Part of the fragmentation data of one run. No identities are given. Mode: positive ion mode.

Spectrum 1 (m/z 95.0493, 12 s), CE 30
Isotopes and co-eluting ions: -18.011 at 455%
intense (> 30 %): 95.0492
moderate (5–30 %): 67.0546

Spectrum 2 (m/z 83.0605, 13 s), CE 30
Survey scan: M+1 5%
intense (> 30 %): 83.0605
faint (≤ 5 %): 56.0498

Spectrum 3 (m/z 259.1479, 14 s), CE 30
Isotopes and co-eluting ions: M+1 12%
intense (> 30 %): 56.7077, 57.1818, 109.0505, 162.8858

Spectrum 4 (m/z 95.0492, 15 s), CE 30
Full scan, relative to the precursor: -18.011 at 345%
intense (> 30 %): 95.0492
moderate (5–30 %): 67.0544

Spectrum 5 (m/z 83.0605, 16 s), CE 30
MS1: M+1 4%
intense (> 30 %): 83.0605
faint (≤ 5 %): 56.0499

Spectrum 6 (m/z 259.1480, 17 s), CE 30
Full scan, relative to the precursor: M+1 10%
intense (> 30 %): 52.5482, 55.7972, 62.3406, 65.8434, 114.1218, 120.2347, 199.5639

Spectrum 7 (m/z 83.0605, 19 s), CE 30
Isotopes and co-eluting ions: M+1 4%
intense (> 30 %): 83.0605
faint (≤ 5 %): 56.0498

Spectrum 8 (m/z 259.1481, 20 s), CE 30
intense (> 30 %): 56.9590, 76.3632, 79.9525, 102.7095, 108.0573, 140.2844, 180.5659, 199.5494, 199.5682

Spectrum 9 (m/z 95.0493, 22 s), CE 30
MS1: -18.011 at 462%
intense (> 30 %): 95.0494
moderate (5–30 %): 67.0546

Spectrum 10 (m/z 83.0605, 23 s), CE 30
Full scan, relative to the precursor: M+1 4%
intense (> 30 %): 83.0605
faint (≤ 5 %): 56.0498

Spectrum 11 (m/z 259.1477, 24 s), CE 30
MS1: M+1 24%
intense (> 30 %): 54.9979, 72.0708, 80.9084, 153.9000, 218.1367

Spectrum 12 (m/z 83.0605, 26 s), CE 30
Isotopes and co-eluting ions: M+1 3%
intense (> 30 %): 83.0605
faint (≤ 5 %): 56.0499

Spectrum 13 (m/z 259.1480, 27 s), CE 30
intense (> 30 %): 53.3608, 96.4205, 147.8207, 177.3362

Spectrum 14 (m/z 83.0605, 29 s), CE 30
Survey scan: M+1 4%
intense (> 30 %): 83.0605
faint (≤ 5 %): 56.0498

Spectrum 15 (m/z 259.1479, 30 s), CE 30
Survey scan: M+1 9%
intense (> 30 %): 54.6286, 61.7851, 114.4339, 199.5590, 199.5788

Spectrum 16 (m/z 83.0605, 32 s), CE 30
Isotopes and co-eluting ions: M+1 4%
intense (> 30 %): 83.0605
faint (≤ 5 %): 56.0498

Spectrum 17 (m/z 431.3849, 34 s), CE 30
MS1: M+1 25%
intense (> 30 %): 81.0702, 83.0855, 95.0857, 175.1481, 228.1962
moderate (5–30 %): 146.9108, 173.1331, 199.0406, 206.2283, 276.0826

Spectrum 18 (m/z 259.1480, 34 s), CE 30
intense (> 30 %): 50.1137, 58.8047, 61.9901, 65.9682, 69.8040, 76.5490, 108.4075, 158.9452, 209.3877

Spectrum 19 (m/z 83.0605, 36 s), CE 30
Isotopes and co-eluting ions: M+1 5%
intense (> 30 %): 83.0605
faint (≤ 5 %): 56.0498

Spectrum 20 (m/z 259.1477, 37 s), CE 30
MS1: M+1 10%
intense (> 30 %): 53.1057, 74.3802, 131.7722, 138.6646, 169.1109

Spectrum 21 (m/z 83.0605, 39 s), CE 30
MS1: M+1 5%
intense (> 30 %): 83.0605
faint (≤ 5 %): 56.0498

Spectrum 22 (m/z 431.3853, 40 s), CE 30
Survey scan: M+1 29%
intense (> 30 %): 81.0700, 95.0856, 117.9963, 197.1427, 404.8451
moderate (5–30 %): 50.9279, 111.0812

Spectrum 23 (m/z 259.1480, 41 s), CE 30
intense (> 30 %): 52.1961, 66.5985, 74.1397, 98.6104, 116.8955, 163.3152, 172.6035

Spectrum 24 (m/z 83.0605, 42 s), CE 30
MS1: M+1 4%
intense (> 30 %): 83.0605
faint (≤ 5 %): 56.0499

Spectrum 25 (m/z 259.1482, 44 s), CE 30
intense (> 30 %): 61.9958, 185.0954, 185.9012, 255.2778

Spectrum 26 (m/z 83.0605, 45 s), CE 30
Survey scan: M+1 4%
intense (> 30 %): 83.0605
faint (≤ 5 %): 56.0499

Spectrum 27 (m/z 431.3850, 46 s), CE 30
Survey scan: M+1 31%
intense (> 30 %): 67.0545, 81.0702, 95.0860, 175.1492, 200.1947, 262.7884

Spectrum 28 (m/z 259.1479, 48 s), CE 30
intense (> 30 %): 54.4225, 72.5522, 76.6934, 77.7734, 101.7802, 111.1326, 130.8447, 142.6592, 199.5642

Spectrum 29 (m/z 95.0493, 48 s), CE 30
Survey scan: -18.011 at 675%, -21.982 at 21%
intense (> 30 %): 67.0544, 95.0495

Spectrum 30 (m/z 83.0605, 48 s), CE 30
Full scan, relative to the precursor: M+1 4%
intense (> 30 %): 83.0605
faint (≤ 5 %): 56.0499

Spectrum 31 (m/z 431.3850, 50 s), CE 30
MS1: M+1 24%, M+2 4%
intense (> 30 %): 81.0699, 95.0857, 173.1329, 202.8751, 228.1969, 310.1757, 331.7033, 346.9275

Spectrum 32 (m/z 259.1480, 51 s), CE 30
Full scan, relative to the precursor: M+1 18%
intense (> 30 %): 70.9799, 74.2212, 77.3196, 88.3543, 93.8633, 108.8196, 109.8186, 128.1946

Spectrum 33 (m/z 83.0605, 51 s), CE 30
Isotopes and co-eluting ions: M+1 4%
intense (> 30 %): 83.0605
faint (≤ 5 %): 56.0499

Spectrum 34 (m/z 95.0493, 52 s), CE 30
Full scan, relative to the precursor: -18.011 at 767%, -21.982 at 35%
intense (> 30 %): 95.0494
moderate (5–30 %): 67.0545

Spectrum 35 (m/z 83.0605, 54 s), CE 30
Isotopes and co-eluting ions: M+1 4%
intense (> 30 %): 83.0605
faint (≤ 5 %): 56.0498

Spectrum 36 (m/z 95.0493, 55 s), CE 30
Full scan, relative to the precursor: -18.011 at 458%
intense (> 30 %): 95.0496
moderate (5–30 %): 67.0543

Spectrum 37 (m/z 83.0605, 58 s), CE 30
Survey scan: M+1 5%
intense (> 30 %): 83.0605
faint (≤ 5 %): 56.0499

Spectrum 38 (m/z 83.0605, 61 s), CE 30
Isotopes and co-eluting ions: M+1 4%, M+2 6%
intense (> 30 %): 83.0605
faint (≤ 5 %): 56.0499

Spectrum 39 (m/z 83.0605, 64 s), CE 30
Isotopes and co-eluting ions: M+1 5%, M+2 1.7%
intense (> 30 %): 83.0605
faint (≤ 5 %): 56.0499

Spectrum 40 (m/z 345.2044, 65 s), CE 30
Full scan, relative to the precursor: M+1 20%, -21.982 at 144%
intense (> 30 %): 345.2043

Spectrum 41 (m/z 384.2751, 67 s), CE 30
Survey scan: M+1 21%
intense (> 30 %): 50.0668, 57.9126, 296.7365, 321.2084, 384.2703

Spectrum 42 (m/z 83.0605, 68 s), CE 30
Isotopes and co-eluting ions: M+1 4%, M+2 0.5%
intense (> 30 %): 83.0605
faint (≤ 5 %): 56.0499

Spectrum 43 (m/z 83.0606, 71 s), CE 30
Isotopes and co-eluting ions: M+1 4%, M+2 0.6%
intense (> 30 %): 83.0605
faint (≤ 5 %): 56.0499

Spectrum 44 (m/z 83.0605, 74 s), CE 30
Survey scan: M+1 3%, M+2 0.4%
intense (> 30 %): 83.0605
faint (≤ 5 %): 56.0499

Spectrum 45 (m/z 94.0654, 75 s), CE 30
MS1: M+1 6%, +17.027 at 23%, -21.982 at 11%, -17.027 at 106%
intense (> 30 %): 94.0654
faint (≤ 5 %): 67.0546

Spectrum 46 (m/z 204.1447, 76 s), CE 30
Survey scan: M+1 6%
intense (> 30 %): 204.1447
moderate (5–30 %): 144.1042
faint (≤ 5 %): 51.0342, 51.0372

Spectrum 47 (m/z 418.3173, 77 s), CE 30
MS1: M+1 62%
intense (> 30 %): 69.3119, 89.0596, 237.0579

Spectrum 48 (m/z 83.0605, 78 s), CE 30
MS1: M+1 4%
intense (> 30 %): 83.0605
faint (≤ 5 %): 56.0499

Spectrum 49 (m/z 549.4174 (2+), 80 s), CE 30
intense (> 30 %): 89.0599, 133.0861
moderate (5–30 %): 85.1015, 87.0443, 92.7379, 92.7978, 102.0672, 103.8448, 117.6240, 132.0152, 177.1122, 199.1251, 200.9801, 200.9987, 231.6714, 428.3007, 889.2410

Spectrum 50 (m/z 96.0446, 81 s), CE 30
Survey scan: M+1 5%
intense (> 30 %): 96.0446
faint (≤ 5 %): 68.0497

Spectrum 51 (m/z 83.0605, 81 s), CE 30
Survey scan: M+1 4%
intense (> 30 %): 83.0605
faint (≤ 5 %): 56.0499

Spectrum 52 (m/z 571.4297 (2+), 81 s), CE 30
intense (> 30 %): 89.0600, 133.0866, 177.1128
moderate (5–30 %): 85.1011, 87.0448, 88.5473, 165.0731, 195.8506, 199.1250, 199.9472, 268.4869, 323.8595, 366.5234, 954.9358, 976.9623

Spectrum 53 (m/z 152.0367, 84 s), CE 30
intense (> 30 %): 110.0603

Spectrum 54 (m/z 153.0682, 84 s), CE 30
intense (> 30 %): 110.0603, 111.0637
faint (≤ 5 %): 135.0638

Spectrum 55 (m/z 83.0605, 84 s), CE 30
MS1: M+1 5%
intense (> 30 %): 83.0605
faint (≤ 5 %): 56.0499

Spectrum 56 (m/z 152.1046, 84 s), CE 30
intense (> 30 %): 110.0603

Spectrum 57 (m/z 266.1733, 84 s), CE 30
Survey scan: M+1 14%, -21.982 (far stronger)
intense (> 30 %): 266.1733
faint (≤ 5 %): 266.1042

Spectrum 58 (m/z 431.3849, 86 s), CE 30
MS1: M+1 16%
intense (> 30 %): 95.0853, 151.8334, 154.1219, 175.1494, 228.1995, 314.9429

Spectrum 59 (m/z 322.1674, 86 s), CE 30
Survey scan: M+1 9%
intense (> 30 %): 151.9825, 204.2158, 243.2301

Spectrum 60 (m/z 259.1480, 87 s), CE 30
intense (> 30 %): 101.0407, 139.0565
moderate (5–30 %): 199.0788, 205.1941, 212.1653

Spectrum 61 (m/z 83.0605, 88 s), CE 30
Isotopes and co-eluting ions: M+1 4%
intense (> 30 %): 83.0605
faint (≤ 5 %): 56.0499

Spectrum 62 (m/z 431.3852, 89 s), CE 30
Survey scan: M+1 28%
intense (> 30 %): 58.9465, 81.0699, 91.0543, 95.0856, 100.9878, 265.7032

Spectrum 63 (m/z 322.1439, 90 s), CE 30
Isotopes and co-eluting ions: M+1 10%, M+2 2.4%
intense (> 30 %): 199.2118, 277.0855
moderate (5–30 %): 75.0345, 154.1069

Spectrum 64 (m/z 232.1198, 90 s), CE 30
intense (> 30 %): 152.0709
moderate (5–30 %): 110.0603

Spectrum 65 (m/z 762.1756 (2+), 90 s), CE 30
intense (> 30 %): 232.0280, 249.0546, 266.0812
moderate (5–30 %): 152.0710, 383.0916, 400.1183, 417.1440, 497.1017

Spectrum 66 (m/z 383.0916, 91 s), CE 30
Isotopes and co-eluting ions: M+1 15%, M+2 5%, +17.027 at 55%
intense (> 30 %): 152.0709
moderate (5–30 %): 110.0604

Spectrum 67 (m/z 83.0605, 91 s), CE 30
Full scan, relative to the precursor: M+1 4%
intense (> 30 %): 83.0605
faint (≤ 5 %): 56.0499

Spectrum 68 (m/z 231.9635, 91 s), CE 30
intense (> 30 %): 152.0709
moderate (5–30 %): 110.0603

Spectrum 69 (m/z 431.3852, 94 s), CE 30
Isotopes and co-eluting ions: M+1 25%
intense (> 30 %): 70.8800, 81.0699, 83.0855, 95.0857, 109.1016, 120.9299, 228.1976

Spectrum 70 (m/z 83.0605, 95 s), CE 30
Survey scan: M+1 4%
intense (> 30 %): 83.0605
faint (≤ 5 %): 56.0499

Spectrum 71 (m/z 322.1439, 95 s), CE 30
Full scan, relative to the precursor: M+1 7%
intense (> 30 %): 53.6787, 81.0384, 101.4275, 125.7004, 153.3175

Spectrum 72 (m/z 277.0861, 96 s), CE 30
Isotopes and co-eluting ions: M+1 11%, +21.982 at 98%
intense (> 30 %): 197.0378
moderate (5–30 %): 66.0171, 66.9361, 161.9851

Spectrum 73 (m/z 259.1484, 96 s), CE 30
intense (> 30 %): 56.5130, 78.1943, 82.8518, 85.4151, 97.1678, 117.7236, 127.8001, 144.8033, 153.4931, 155.5843, 202.6662

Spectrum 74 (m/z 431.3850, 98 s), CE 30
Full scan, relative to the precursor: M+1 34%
intense (> 30 %): 67.0543, 81.0700, 95.0860, 107.0856, 131.0862, 163.1478, 173.1331, 228.1955

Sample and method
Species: Homo sapiens
MS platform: Thermo Q Exactive Plus Orbitrap
Sample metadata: material: jejunum lumen supernatant; method: HILIC, positive mode; time: time point 6; factor: Time point 6
Dataset: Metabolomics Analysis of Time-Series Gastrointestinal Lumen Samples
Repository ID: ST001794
